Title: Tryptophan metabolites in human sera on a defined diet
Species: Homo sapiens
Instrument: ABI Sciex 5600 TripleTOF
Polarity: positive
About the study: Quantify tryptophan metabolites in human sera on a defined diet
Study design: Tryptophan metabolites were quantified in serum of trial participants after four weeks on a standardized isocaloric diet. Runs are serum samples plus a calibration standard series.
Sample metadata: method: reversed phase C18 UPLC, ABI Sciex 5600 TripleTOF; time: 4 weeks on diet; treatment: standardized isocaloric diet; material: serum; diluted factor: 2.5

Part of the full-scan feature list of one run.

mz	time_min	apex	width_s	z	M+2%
425.831	16.52	2.6e2	18	-	-
349.221	16.52	1.6e2	44	-	-
447.433	16.52	1.6e2	53	-	-
345.321	16.52	1.5e2	18	-	-
371.271	16.52	1.5e2	14	-	-
313.178	16.52	1.3e2	62	-	-
257.274	16.52	1.2e2	28	-	-
425.327	16.52	1.2e2	48	-	-
487.353	16.52	1.1e2	46	-	-
270.305	16.52	1.0e2	37	-	-
213.206	16.52	9.3e1	37	-	-
143.972	16.52	9.0e1	51	-	-
84.965	16.52	8.8e1	64	-	-
313.268	16.52	7.1e1	37	-	-
129.065	16.52	6.4e1	14	-	-
327.235	16.56	1.8e2	14	-	-
185.095	16.56	1.3e2	57	-	-
337.203	16.56	1.2e2	62	-	-
392.381	16.56	1.1e2	34	-	-
130.061	16.56	1.0e2	205	-	-
493.387	16.56	8.8e1	34	-	-
285.310	16.56	7.4e1	11	-	-
315.289	16.56	6.2e1	11	-	-
97.961	16.56	4.9e1	51	-	-
228.220	16.60	6.4e2	12	-	-
355.324	16.60	6.3e2	16	-	-
482.460	16.60	4.6e2	16	-	-
435.320	16.60	3.5e2	11	-	-
250.204	16.60	3.0e2	11	-	-
467.427	16.60	2.9e2	34	-	-
226.203	16.60	2.4e2	14	-	-
395.409	16.60	2.2e2	23	-	-
311.288	16.60	2.1e2	23	-	-
431.400	16.60	1.9e2	34	-	-
283.205	16.60	1.9e2	16	-	-
417.419	16.60	1.8e2	39	-	-
417.340	16.60	1.7e2	23	-	-
360.363	16.60	1.5e2	21	-	-
496.390	16.60	1.5e2	18	-	-
378.368	16.60	1.5e2	14	-	-
451.428	16.60	1.4e2	18	-	-
239.172	16.60	1.3e2	16	-	-
197.173	16.60	1.2e2	9	-	-
442.350	16.60	9.9e1	57	-	-
336.166	16.60	9.1e1	39	-	-
395.373	16.60	7.2e1	16	-	-
416.409	16.60	5.5e1	32	-	-
243.236	16.64	3.2e2	14	-	-
421.407	16.64	3.2e2	14	-	-
321.313	16.64	2.6e2	25	-	-
209.175	16.64	2.2e2	9	-	-
424.827	16.64	2.0e2	62	-	-
123.127	16.64	2.0e2	9	-	-
223.192	16.64	1.9e2	14	-	-
109.110	16.64	1.9e2	11	-	-
137.145	16.64	1.8e2	18	-	-
264.296	16.64	1.7e2	25	-	-
211.191	16.64	1.6e2	37	-	-
195.156	16.64	1.3e2	14	-	-
179.160	16.64	1.2e2	14	-	-
361.207	16.64	1.0e2	46	-	-
402.814	16.64	7.6e1	18	-	-
491.426	16.68	6.4e2	14	1	-
474.522	16.68	5.3e2	18	-	-
427.293	16.68	4.4e2	14	-	-
257.201	16.68	4.4e2	9	-	-
306.078	16.68	4.1e2	12	1	75
416.354	16.68	3.4e2	9	-	-
375.330	16.68	2.5e2	25	-	-
227.223	16.68	2.4e2	14	-	-
321.350	16.68	2.2e2	23	-	-
236.261	16.68	1.9e2	25	-	-
322.316	16.68	1.7e2	9	-	-
372.357	16.68	1.7e2	48	-	-
239.175	16.68	1.0e2	21	-	-
409.427	16.68	8.7e1	21	-	-
415.398	16.68	7.3e1	12	-	-
97.108	16.68	6.1e1	11	-	-
221.175	16.68	5.2e1	14	-	-
340.390	16.71	6.5e2	23	-	-
336.363	16.71	4.6e2	16	-	-
379.360	16.71	1.3e2	101	2	-
384.322	16.71	1.2e2	23	-	-
339.217	16.71	1.0e2	30	-	-
407.435	16.71	7.7e1	9	-	-
319.332	16.71	7.1e1	9	-	-
393.303	16.71	5.3e1	18	-	-
472.506	16.75	1.7e2	16	-	-
341.339	16.75	1.2e2	28	-	-
431.436	16.75	7.6e1	9	-	-
357.291	16.79	5.8e2	18	2	-
361.334	16.79	1.6e2	16	-	-
389.385	16.79	9.3e1	16	-	-
433.413	16.83	1.6e2	21	-	-
451.425	16.83	1.1e2	9	-	-
199.114	16.83	9.9e1	74	-	-
376.331	16.83	8.6e1	32	-	-
403.402	16.87	1.3e2	32	-	-
365.842	16.87	1.2e2	44	-	-
393.876	16.87	9.7e1	83	-	-
